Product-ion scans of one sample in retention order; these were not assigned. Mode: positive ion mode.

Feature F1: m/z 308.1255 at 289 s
95.087: 10, 99.048: 10, 109.104: 12, 147.047: 15, 154.101: 14, 167.109: 11, 173.081: 14, 189.056: 11, 271.137: 11, 308.127: 100

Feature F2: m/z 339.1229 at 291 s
119.049: 4, 131.048: 5, 145.029: 7, 147.044: 31, 177.055: 27, 223.074: 8, 255.101: 33, 256.106: 6, 337.105: 100, 339.124: 53

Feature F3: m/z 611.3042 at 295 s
219.150: 5, 337.095: 5, 365.134: 6, 413.264: 6, 423.197: 16, 425.197: 7, 437.215: 7, 572.302: 6, 609.323: 10, 611.308: 100

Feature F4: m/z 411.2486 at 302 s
107.084: 3, 117.070: 3, 353.047: 3, 379.239: 3, 395.298: 6, 402.228: 3, 409.127: 4, 409.164: 4, 409.214: 3, 411.250: 100

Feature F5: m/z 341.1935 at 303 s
105.034: 17, 105.051: 8, 149.059: 13, 163.075: 100, 164.083: 11, 177.057: 12, 285.141: 8, 339.113: 27, 339.257: 8, 341.194: 55

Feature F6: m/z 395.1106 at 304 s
130.045: 11, 148.050: 11, 155.072: 14, 209.168: 13, 219.062: 10, 314.107: 10, 387.723: 10, 393.223: 22, 393.269: 10, 395.111: 100

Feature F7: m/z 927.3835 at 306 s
365.223: 5, 507.232: 6, 627.280: 11, 687.296: 7, 747.327: 7, 867.363: 24, 868.360: 9, 923.010: 23, 924.015: 7, 927.386: 100

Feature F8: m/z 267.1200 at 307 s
109.094: 8, 133.100: 9, 175.964: 13, 177.001: 7, 178.012: 8, 211.041: 9, 222.055: 9, 233.120: 11, 245.136: 14, 267.118: 100

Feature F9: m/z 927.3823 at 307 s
305.194: 8, 365.211: 8, 507.239: 5, 687.296: 4, 747.328: 4, 807.342: 9, 867.361: 26, 868.365: 8, 923.020: 9, 927.385: 100

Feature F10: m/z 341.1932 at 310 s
105.034: 9, 125.099: 2, 163.076: 29, 245.076: 3, 255.100: 2, 285.132: 4, 323.923: 3, 339.106: 6, 339.180: 2, 341.194: 100

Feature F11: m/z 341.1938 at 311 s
105.033: 15, 139.077: 4, 163.075: 35, 222.161: 4, 283.066: 4, 285.125: 7, 307.202: 3, 339.113: 7, 339.170: 3, 341.193: 100

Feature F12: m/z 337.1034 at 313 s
109.089: 1, 151.113: 1, 195.096: 1, 240.179: 1, 284.164: 1, 301.211: 1, 305.122: 1, 335.147: 1, 335.219: 19, 337.106: 100

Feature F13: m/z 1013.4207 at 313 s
133.082: 6, 155.083: 5, 191.090: 7, 653.278: 7, 713.316: 5, 774.330: 6, 893.375: 8, 953.401: 19, 954.405: 7, 1013.425: 100

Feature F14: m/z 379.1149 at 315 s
128.973: 9, 149.062: 17, 151.059: 10, 151.115: 9, 180.076: 11, 359.289: 38, 360.295: 10, 371.729: 9, 377.218: 9, 379.117: 100

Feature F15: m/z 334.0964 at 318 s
105.033: 12, 149.059: 100, 150.063: 14, 151.065: 2, 179.001: 2, 197.012: 4, 215.023: 3, 267.054: 1, 334.097: 25

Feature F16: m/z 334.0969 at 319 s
105.033: 14, 106.037: 1, 149.059: 100, 150.063: 14, 151.064: 1, 160.991: 2, 179.002: 3, 197.012: 4, 215.022: 4, 334.096: 33

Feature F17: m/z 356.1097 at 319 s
105.033: 16, 149.060: 100, 160.992: 4, 197.015: 6, 208.059: 4, 215.024: 5, 217.063: 3, 285.069: 4, 311.079: 3, 356.109: 35

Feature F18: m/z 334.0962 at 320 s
105.033: 14, 149.059: 100, 150.063: 13, 151.065: 1, 160.991: 2, 179.002: 2, 197.011: 4, 215.022: 4, 334.097: 30

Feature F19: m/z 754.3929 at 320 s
268.264: 4, 299.258: 50, 300.261: 9, 337.105: 10, 422.266: 9, 440.277: 100, 441.210: 22, 441.280: 22, 442.216: 4, 442.287: 3

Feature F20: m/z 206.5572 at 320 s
83.059: 6, 105.033: 100, 106.037: 5, 148.088: 6, 165.113: 14, 166.094: 4, 179.000: 5, 195.046: 15, 197.012: 17, 204.054: 16

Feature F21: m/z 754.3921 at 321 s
268.263: 6, 299.260: 53, 300.262: 11, 337.105: 7, 379.221: 4, 422.267: 8, 440.277: 100, 441.206: 15, 441.280: 30, 442.280: 4

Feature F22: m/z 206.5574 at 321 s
79.061: 7, 105.034: 100, 106.036: 8, 148.086: 8, 160.990: 7, 165.112: 21, 179.002: 15, 195.048: 9, 197.017: 9, 204.052: 17

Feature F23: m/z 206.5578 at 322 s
95.049: 15, 105.033: 100, 106.036: 17, 148.083: 7, 150.984: 9, 178.998: 9, 183.099: 6, 195.047: 12, 197.011: 19, 204.053: 10

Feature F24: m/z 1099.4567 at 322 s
417.241: 4, 477.257: 3, 537.288: 6, 799.346: 5, 859.366: 3, 919.395: 5, 979.412: 6, 1039.441: 7, 1095.511: 4, 1099.459: 100

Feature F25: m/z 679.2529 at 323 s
337.103: 60, 338.108: 9, 363.122: 5, 365.071: 2, 365.136: 100, 365.230: 3, 366.139: 24, 367.135: 4, 677.373: 4, 677.441: 8

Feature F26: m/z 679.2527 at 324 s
163.073: 3, 337.032: 2, 337.105: 67, 338.108: 14, 363.122: 4, 365.136: 100, 366.074: 2, 366.141: 25, 367.145: 6, 677.450: 9

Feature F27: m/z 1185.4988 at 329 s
155.071: 5, 645.308: 4, 885.384: 5, 946.419: 5, 1005.428: 6, 1006.433: 5, 1065.455: 10, 1125.469: 13, 1126.477: 15, 1185.496: 100

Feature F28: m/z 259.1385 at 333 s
115.050: 32, 150.054: 26, 162.964: 29, 191.057: 24, 213.031: 25, 222.101: 36, 233.075: 39, 249.064: 100, 256.176: 36, 257.099: 26

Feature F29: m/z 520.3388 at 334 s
104.105: 32, 117.091: 10, 163.072: 12, 184.073: 73, 261.106: 8, 502.333: 9, 517.339: 8, 517.380: 16, 518.394: 12, 520.343: 100

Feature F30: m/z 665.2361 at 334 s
337.105: 49, 338.066: 1, 338.107: 13, 351.045: 2, 351.121: 100, 352.124: 29, 353.127: 4, 492.539: 2, 663.337: 3, 663.381: 2

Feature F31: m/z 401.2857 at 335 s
149.059: 3, 163.074: 2, 240.130: 1, 271.104: 1, 281.198: 1, 316.691: 1, 345.141: 1, 383.227: 1, 399.310: 1, 401.287: 100

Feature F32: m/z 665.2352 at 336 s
335.123: 3, 337.043: 2, 337.104: 68, 338.108: 18, 339.099: 1, 351.038: 1, 351.121: 100, 352.123: 19, 353.122: 3, 663.329: 1

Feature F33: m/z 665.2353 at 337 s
335.125: 3, 337.105: 66, 338.107: 13, 339.114: 3, 339.178: 2, 351.121: 100, 352.122: 16, 353.125: 4, 663.431: 4

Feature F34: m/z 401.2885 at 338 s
126.090: 2, 149.060: 4, 163.072: 4, 201.157: 1, 282.131: 1, 289.080: 2, 371.107: 2, 399.244: 2, 399.326: 4, 401.290: 100

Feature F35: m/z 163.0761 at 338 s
104.959: 4, 105.033: 77, 119.048: 16, 134.060: 4, 163.073: 100

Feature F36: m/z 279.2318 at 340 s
81.068: 26, 93.071: 26, 95.083: 26, 105.033: 37, 149.058: 35, 181.037: 22, 215.018: 29, 260.202: 23, 277.065: 21, 279.229: 100

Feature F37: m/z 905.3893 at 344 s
101.070: 11, 168.101: 11, 209.133: 21, 291.110: 18, 410.228: 11, 467.188: 11, 545.258: 20, 725.315: 23, 845.365: 23, 905.394: 100

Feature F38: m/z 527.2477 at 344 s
133.085: 15, 149.060: 15, 267.123: 16, 353.231: 13, 405.161: 11, 463.221: 15, 467.239: 14, 511.370: 17, 524.364: 12, 527.245: 100

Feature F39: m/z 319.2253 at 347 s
105.033: 4, 184.075: 4, 190.958: 4, 203.088: 3, 221.213: 4, 301.215: 19, 303.147: 3, 317.089: 4, 317.205: 11, 319.227: 100

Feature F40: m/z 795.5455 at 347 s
97.062: 4, 133.088: 4, 291.216: 4, 369.189: 3, 467.158: 3, 792.397: 4, 792.479: 4, 792.563: 4, 793.473: 7, 795.549: 100

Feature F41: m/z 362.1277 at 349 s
105.033: 22, 106.036: 2, 163.075: 100, 164.078: 14, 165.082: 1, 179.002: 2, 197.013: 1, 215.024: 3, 362.128: 24

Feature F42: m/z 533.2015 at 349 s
105.033: 18, 160.992: 2, 163.075: 16, 179.001: 3, 197.012: 3, 362.128: 100, 363.131: 13, 364.132: 3, 503.139: 24, 504.143: 7

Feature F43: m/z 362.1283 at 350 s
105.032: 19, 106.038: 1, 160.995: 1, 163.074: 100, 164.079: 14, 165.081: 2, 197.013: 1, 215.022: 2, 216.001: 1, 362.129: 13

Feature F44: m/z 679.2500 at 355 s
335.222: 2, 337.105: 52, 338.110: 9, 339.111: 2, 365.071: 2, 365.136: 100, 366.140: 22, 367.144: 1, 676.382: 1, 676.901: 1

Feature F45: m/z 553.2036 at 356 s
105.034: 5, 149.032: 3, 149.060: 66, 150.062: 5, 163.076: 3, 193.087: 22, 333.095: 9, 341.101: 4, 384.214: 3, 553.208: 100

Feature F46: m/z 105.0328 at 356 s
77.038: 13, 78.041: 1, 95.049: 12, 96.049: 1, 105.033: 100

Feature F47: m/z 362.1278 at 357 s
105.033: 23, 106.036: 2, 163.075: 100, 164.078: 13, 165.080: 1, 197.012: 1, 215.024: 1, 301.108: 3, 362.128: 9

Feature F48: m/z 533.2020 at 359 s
105.033: 12, 149.060: 5, 163.076: 23, 197.013: 4, 301.109: 5, 362.129: 100, 363.132: 12, 399.112: 7, 503.138: 15, 521.149: 4

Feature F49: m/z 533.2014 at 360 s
105.033: 11, 163.076: 24, 179.001: 4, 215.023: 3, 301.110: 5, 362.128: 100, 363.132: 10, 399.113: 8, 503.139: 14, 504.143: 5

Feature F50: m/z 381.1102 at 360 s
127.113: 8, 163.004: 10, 163.078: 10, 177.060: 11, 210.139: 8, 264.274: 9, 270.022: 8, 361.284: 10, 366.338: 8, 381.111: 100

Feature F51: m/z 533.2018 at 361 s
105.033: 11, 163.076: 18, 197.013: 5, 301.110: 4, 362.128: 100, 363.132: 12, 399.111: 9, 503.140: 15, 504.141: 5, 521.147: 4

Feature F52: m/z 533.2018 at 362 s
105.033: 8, 163.075: 15, 197.012: 4, 301.111: 4, 362.128: 100, 363.131: 11, 399.111: 9, 503.138: 14, 504.143: 4, 521.149: 4

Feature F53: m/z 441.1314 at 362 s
100.114: 3, 101.070: 19, 102.075: 3, 105.032: 11, 163.075: 100, 164.078: 8, 343.152: 7, 425.345: 4, 438.290: 3, 439.305: 2

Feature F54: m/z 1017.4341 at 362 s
163.075: 7, 375.043: 9, 553.250: 9, 675.287: 100, 676.291: 36, 677.292: 13, 1013.604: 13, 1014.118: 12, 1014.608: 12, 1017.436: 11

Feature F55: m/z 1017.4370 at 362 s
365.132: 8, 375.043: 11, 675.285: 100, 676.289: 33, 677.289: 11, 1013.609: 25, 1014.108: 32, 1014.611: 21, 1015.119: 8, 1017.430: 15

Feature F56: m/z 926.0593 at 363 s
89.059: 7, 247.209: 6, 677.975: 14, 789.988: 10, 922.012: 100, 923.012: 30, 923.072: 19, 923.584: 17, 924.076: 13, 926.055: 69

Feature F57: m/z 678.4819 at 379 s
89.058: 24, 133.086: 24, 247.206: 18, 291.232: 18, 337.106: 53, 365.135: 100, 366.139: 23, 379.152: 48, 380.158: 16, 678.479: 84

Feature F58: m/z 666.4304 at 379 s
89.058: 8, 133.085: 22, 177.110: 6, 184.073: 100, 185.078: 6, 261.217: 7, 663.402: 11, 663.464: 54, 664.470: 28, 666.432: 68

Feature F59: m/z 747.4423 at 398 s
179.068: 3, 259.035: 3, 315.097: 4, 333.107: 2, 371.161: 1, 389.170: 7, 445.233: 100, 446.237: 22, 447.238: 3

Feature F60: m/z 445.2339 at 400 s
179.068: 5, 259.035: 5, 287.101: 1, 315.096: 6, 333.108: 4, 371.161: 1, 389.172: 8, 390.173: 1, 443.335: 100, 445.234: 73

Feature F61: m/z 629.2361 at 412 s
163.076: 3, 261.109: 17, 325.198: 14, 326.205: 4, 337.100: 3, 409.127: 13, 410.125: 3, 507.198: 4, 611.476: 3, 629.234: 100

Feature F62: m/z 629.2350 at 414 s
133.084: 4, 261.108: 14, 325.200: 19, 326.202: 6, 409.126: 14, 410.132: 5, 507.202: 10, 508.205: 5, 611.484: 4, 629.237: 100

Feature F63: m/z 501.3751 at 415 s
87.045: 2, 168.084: 2, 175.131: 2, 485.343: 2, 498.269: 2, 498.338: 2, 499.292: 2, 499.328: 4, 499.374: 22, 501.374: 100

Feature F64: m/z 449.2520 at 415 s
165.091: 23, 166.099: 13, 239.142: 9, 332.188: 7, 413.324: 7, 431.347: 11, 435.374: 8, 446.344: 16, 447.269: 98, 449.248: 100

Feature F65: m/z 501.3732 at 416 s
172.070: 2, 225.115: 1, 305.288: 2, 398.276: 1, 488.589: 1, 494.349: 2, 499.191: 1, 499.307: 1, 499.373: 16, 501.377: 100

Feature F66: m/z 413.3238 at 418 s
121.102: 3, 131.087: 2, 159.113: 2, 344.306: 2, 395.316: 2, 395.363: 2, 410.475: 3, 411.299: 2, 411.360: 11, 413.324: 100

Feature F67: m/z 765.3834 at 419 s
337.106: 33, 338.109: 8, 423.283: 2, 451.268: 100, 452.274: 29, 453.276: 6, 504.603: 2, 762.479: 2, 763.435: 2, 763.516: 5

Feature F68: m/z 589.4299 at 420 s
133.085: 1, 214.221: 1, 310.308: 2, 409.346: 11, 410.350: 1, 411.356: 1, 586.332: 1, 586.452: 1, 587.390: 2, 589.429: 100

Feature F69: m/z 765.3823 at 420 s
337.103: 37, 338.108: 8, 449.251: 2, 451.179: 2, 451.265: 100, 452.272: 24, 453.278: 5, 761.479: 2, 761.592: 3, 763.468: 4

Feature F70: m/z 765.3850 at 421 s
337.105: 49, 338.108: 9, 365.134: 7, 377.257: 6, 451.173: 9, 451.266: 100, 452.271: 23, 761.490: 5, 762.528: 8, 763.469: 14

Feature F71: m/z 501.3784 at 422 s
465.359: 1, 481.388: 1, 481.414: 1, 483.384: 1, 498.349: 1, 498.369: 1, 498.422: 1, 499.304: 1, 499.377: 22, 501.377: 100

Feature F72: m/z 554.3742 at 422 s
104.108: 4, 117.092: 6, 186.125: 7, 239.171: 6, 291.223: 6, 449.292: 6, 505.332: 5, 551.403: 8, 551.632: 5, 554.372: 100

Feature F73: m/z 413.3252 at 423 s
109.103: 1, 151.075: 3, 159.117: 1, 177.161: 2, 276.269: 1, 287.232: 2, 295.239: 1, 411.314: 2, 411.362: 21, 413.323: 100

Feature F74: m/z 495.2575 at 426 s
155.009: 14, 229.047: 11, 322.350: 17, 340.364: 5, 383.129: 7, 420.319: 6, 439.192: 12, 479.399: 13, 493.335: 6, 495.258: 100

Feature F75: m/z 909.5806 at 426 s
502.368: 12, 592.328: 12, 863.573: 19, 864.568: 18, 905.075: 10, 905.547: 10, 906.565: 10, 907.502: 13, 907.560: 36, 909.571: 100

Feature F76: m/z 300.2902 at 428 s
83.085: 10, 89.023: 9, 95.083: 6, 97.100: 6, 111.076: 9, 167.147: 7, 195.062: 6, 240.273: 6, 298.347: 8, 300.291: 100

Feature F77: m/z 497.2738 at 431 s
155.014: 3, 385.145: 4, 386.156: 3, 439.194: 4, 441.212: 20, 442.211: 5, 494.564: 4, 495.256: 34, 495.310: 4, 497.273: 100

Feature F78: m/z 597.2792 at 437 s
123.043: 14, 133.084: 15, 142.948: 12, 186.116: 10, 485.151: 11, 497.292: 13, 581.470: 11, 594.408: 19, 595.402: 12, 597.281: 100

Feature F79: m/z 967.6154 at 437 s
203.052: 7, 615.424: 21, 616.432: 8, 875.580: 5, 921.607: 6, 963.545: 7, 963.669: 5, 964.667: 6, 965.612: 5, 967.618: 100

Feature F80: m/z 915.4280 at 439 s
179.067: 4, 259.035: 4, 315.099: 11, 471.174: 2, 499.241: 3, 527.242: 3, 545.249: 3, 601.313: 100, 602.316: 27, 603.315: 6

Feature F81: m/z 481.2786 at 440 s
97.099: 2, 129.125: 3, 135.114: 1, 165.126: 2, 355.200: 1, 443.357: 2, 448.400: 1, 479.311: 2, 479.383: 1, 481.278: 100

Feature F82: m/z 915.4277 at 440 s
179.068: 4, 259.038: 7, 315.097: 10, 499.244: 2, 527.236: 5, 545.248: 5, 601.312: 100, 602.315: 29, 603.321: 6, 789.996: 2

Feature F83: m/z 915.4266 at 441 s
179.067: 3, 259.034: 4, 315.098: 10, 471.176: 2, 499.245: 4, 527.237: 4, 545.255: 3, 601.312: 100, 602.316: 30, 603.316: 6

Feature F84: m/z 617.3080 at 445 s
269.130: 8, 315.090: 11, 401.291: 8, 543.234: 7, 561.246: 6, 599.441: 6, 613.415: 7, 614.434: 6, 615.432: 8, 617.305: 100

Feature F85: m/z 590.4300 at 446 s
117.090: 100, 166.128: 20, 175.134: 57, 204.153: 20, 233.175: 23, 291.223: 15, 310.307: 17, 379.206: 30, 397.213: 16, 533.245: 18

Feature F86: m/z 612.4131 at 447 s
117.089: 9, 186.122: 5, 215.145: 9, 315.098: 6, 505.343: 5, 595.328: 4, 596.325: 5, 609.932: 4, 610.436: 4, 612.413: 100

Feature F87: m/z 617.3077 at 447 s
259.034: 6, 269.138: 10, 275.027: 4, 315.098: 12, 401.287: 3, 599.427: 6, 613.432: 4, 614.413: 6, 615.448: 12, 617.306: 100

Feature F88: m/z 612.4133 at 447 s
81.030: 4, 175.134: 5, 186.122: 9, 244.168: 9, 447.298: 5, 595.324: 5, 609.324: 10, 609.914: 7, 610.427: 4, 612.413: 100

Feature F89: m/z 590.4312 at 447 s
99.078: 21, 108.084: 49, 117.091: 100, 137.106: 46, 166.125: 24, 175.133: 35, 204.154: 37, 209.059: 35, 233.176: 38, 291.218: 21

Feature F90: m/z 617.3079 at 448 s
179.070: 5, 259.036: 3, 269.136: 4, 275.028: 3, 315.097: 8, 331.094: 4, 613.929: 4, 614.433: 5, 615.441: 11, 617.307: 100

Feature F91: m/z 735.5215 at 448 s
167.120: 4, 337.104: 6, 355.284: 4, 556.456: 4, 574.484: 4, 731.587: 4, 732.460: 9, 732.514: 6, 733.474: 5, 735.524: 100

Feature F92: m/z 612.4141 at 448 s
117.091: 10, 186.126: 8, 225.135: 5, 269.132: 5, 283.267: 8, 595.322: 9, 596.332: 5, 609.340: 16, 610.339: 7, 612.417: 100

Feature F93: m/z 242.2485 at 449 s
81.068: 3, 83.084: 6, 85.098: 11, 97.093: 3, 111.120: 3, 163.007: 3, 199.101: 3, 207.134: 3, 216.101: 4, 242.250: 100

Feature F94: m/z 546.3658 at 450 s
177.053: 45, 179.072: 17, 205.051: 18, 207.061: 13, 223.059: 70, 251.054: 52, 325.128: 34, 381.191: 100, 382.192: 16, 455.264: 46

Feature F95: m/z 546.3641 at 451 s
177.053: 54, 179.071: 17, 223.060: 55, 251.054: 100, 269.064: 18, 325.129: 41, 381.189: 71, 382.198: 23, 455.266: 47, 543.385: 17

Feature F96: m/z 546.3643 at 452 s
177.054: 40, 205.048: 25, 223.059: 77, 251.054: 69, 325.130: 53, 381.191: 100, 382.196: 28, 455.269: 37, 543.391: 40, 544.390: 37

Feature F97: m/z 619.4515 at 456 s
115.073: 18, 117.090: 100, 175.134: 46, 204.150: 46, 233.174: 41, 291.217: 18, 317.173: 25, 616.432: 18, 617.394: 22, 617.441: 37

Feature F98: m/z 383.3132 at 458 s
163.153: 2, 184.171: 3, 199.115: 2, 321.319: 4, 338.343: 27, 341.177: 2, 343.207: 2, 359.188: 2, 381.344: 2, 383.312: 100

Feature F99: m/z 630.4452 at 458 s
117.089: 100, 175.134: 52, 186.123: 52, 215.144: 64, 233.176: 52, 244.164: 50, 291.216: 57, 619.402: 44, 619.892: 57, 627.423: 38

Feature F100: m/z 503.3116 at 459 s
227.133: 7, 245.139: 24, 309.282: 26, 313.273: 11, 373.180: 19, 374.176: 7, 429.242: 8, 483.353: 14, 501.313: 13, 503.311: 100

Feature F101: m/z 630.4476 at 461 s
101.071: 41, 117.093: 93, 175.132: 87, 186.123: 33, 215.144: 43, 233.175: 41, 325.198: 34, 505.344: 39, 619.395: 100, 619.886: 43

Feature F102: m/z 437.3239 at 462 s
125.136: 4, 145.094: 4, 149.135: 4, 159.028: 4, 173.129: 5, 311.277: 4, 313.288: 6, 435.271: 5, 435.330: 9, 437.325: 100

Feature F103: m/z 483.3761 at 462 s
81.068: 3, 107.084: 2, 125.096: 3, 133.100: 2, 189.109: 2, 480.357: 2, 480.552: 7, 481.251: 2, 481.358: 35, 483.379: 100

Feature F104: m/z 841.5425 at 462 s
365.140: 8, 427.305: 9, 489.338: 16, 490.350: 7, 533.364: 12, 551.305: 12, 837.602: 9, 838.536: 7, 839.540: 20, 841.541: 100

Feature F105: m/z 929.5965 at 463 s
466.535: 8, 483.380: 6, 489.343: 8, 533.371: 15, 577.398: 6, 925.654: 12, 926.586: 7, 926.677: 6, 927.597: 8, 929.593: 100

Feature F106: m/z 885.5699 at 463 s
515.367: 6, 533.367: 32, 534.361: 7, 570.317: 6, 881.617: 8, 882.530: 6, 882.566: 9, 882.625: 8, 883.610: 10, 885.568: 100

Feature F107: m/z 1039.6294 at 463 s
129.067: 4, 551.320: 4, 552.332: 4, 577.389: 4, 657.048: 4, 721.365: 4, 1035.610: 4, 1036.698: 4, 1037.701: 5, 1039.633: 100

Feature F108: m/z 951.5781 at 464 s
172.094: 4, 357.266: 3, 551.320: 4, 609.329: 5, 947.590: 9, 947.700: 5, 948.653: 4, 949.061: 3, 949.529: 3, 951.575: 100

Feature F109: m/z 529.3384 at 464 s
151.077: 18, 195.065: 25, 223.058: 15, 227.092: 12, 227.128: 14, 251.056: 100, 269.065: 48, 325.126: 58, 326.129: 13, 381.185: 25

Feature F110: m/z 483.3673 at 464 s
93.067: 7, 97.102: 7, 115.075: 7, 125.098: 11, 189.114: 8, 240.205: 7, 480.348: 7, 480.556: 19, 481.309: 25, 481.365: 100

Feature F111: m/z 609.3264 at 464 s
177.114: 8, 411.139: 10, 445.314: 9, 489.336: 7, 507.268: 8, 527.806: 8, 597.383: 16, 597.888: 14, 598.387: 9, 609.326: 100

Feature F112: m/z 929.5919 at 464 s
87.045: 7, 357.262: 8, 401.292: 9, 445.319: 9, 455.165: 8, 489.347: 9, 533.366: 17, 534.368: 10, 577.388: 11, 929.599: 100

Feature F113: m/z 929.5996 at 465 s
383.273: 5, 401.288: 10, 455.168: 7, 489.342: 11, 533.369: 17, 577.399: 11, 908.615: 11, 926.637: 5, 927.595: 7, 929.597: 100

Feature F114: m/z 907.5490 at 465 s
244.170: 3, 337.104: 3, 401.288: 3, 445.323: 3, 459.211: 5, 593.328: 5, 903.536: 4, 904.489: 4, 904.640: 5, 907.548: 100

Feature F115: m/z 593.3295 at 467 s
101.059: 9, 157.107: 14, 207.129: 10, 310.308: 12, 397.241: 7, 418.352: 8, 537.268: 17, 591.327: 20, 591.387: 12, 593.333: 100

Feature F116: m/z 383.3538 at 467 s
109.100: 100, 110.102: 8, 127.109: 16, 159.078: 9, 298.129: 10, 302.897: 8, 338.340: 15, 339.341: 8, 365.325: 12, 381.334: 10

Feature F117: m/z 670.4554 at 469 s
117.090: 11, 175.132: 8, 215.144: 13, 325.200: 8, 365.140: 6, 667.446: 5, 667.520: 7, 667.980: 9, 668.477: 13, 670.459: 100

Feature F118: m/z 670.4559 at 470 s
117.091: 6, 175.132: 8, 186.125: 6, 215.144: 9, 244.167: 6, 365.131: 8, 667.507: 11, 667.980: 9, 668.474: 8, 670.459: 100

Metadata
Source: Homo sapiens
Acquired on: maXis
Study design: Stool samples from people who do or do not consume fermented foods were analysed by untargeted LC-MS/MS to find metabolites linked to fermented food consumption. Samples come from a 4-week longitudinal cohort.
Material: feces
Data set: Danone fermentation study
Accession: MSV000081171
